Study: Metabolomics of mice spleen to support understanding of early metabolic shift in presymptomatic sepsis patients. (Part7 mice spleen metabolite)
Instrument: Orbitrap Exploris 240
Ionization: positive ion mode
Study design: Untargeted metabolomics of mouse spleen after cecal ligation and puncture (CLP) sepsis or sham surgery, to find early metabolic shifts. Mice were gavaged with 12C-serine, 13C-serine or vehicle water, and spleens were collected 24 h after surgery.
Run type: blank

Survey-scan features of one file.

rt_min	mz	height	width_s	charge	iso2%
6.76	310.150	3.5e5	6	1	-
6.76	460.275	2.5e5	3	-	-
6.76	163.112	4.0e4	19	-	-
6.76	175.133	3.8e4	4	-	-
6.76	331.889	2.7e4	40	-	-
6.76	512.795	2.5e4	9	-	-
6.76	138.055	2.5e4	6	-	-
6.78	293.123	2.4e5	5	-	-
6.78	550.344	8.7e4	3	-	-
6.78	316.108	7.9e4	6	-	-
6.78	331.079	7.0e4	6	-	-
6.78	277.201	3.9e4	146	-	-
6.78	296.899	3.8e4	80	-	-
6.78	224.956	3.2e4	35	-	-
6.78	216.123	3.0e4	5	-	-
6.78	285.132	2.9e4	6	-	-
6.78	279.102	2.6e4	4	-	-
6.78	269.211	2.2e4	14	-	-
6.79	215.125	2.6e5	6	-	-
6.79	117.091	2.3e5	11	-	-
6.79	173.081	1.2e5	3	-	-
6.79	311.686	1.2e5	2	-	-
6.79	402.270	1.0e5	6	-	-
6.79	324.165	8.2e4	6	-	-
6.79	227.091	6.3e4	4	-	-
6.79	91.054	5.5e4	8	-	-
6.79	130.123	4.0e4	33	-	-
6.79	221.115	3.7e4	6	-	-
6.79	364.834	3.2e4	37	-	-
6.80	127.075	1.2e5	27	-	-
6.80	400.218	1.1e5	3	-	-
6.80	139.123	7.5e4	3	-	-
6.80	105.070	5.6e4	7	-	-
6.80	386.780	3.2e4	75	-	-
6.81	188.093	2.3e5	4	-	-
6.81	88.022	2.2e5	3	-	-
6.81	328.233	1.7e5	5	-	-
6.81	311.207	1.6e5	4	-	-
6.81	376.820	3.0e4	49	-	-
6.81	294.866	2.9e4	10	-	-
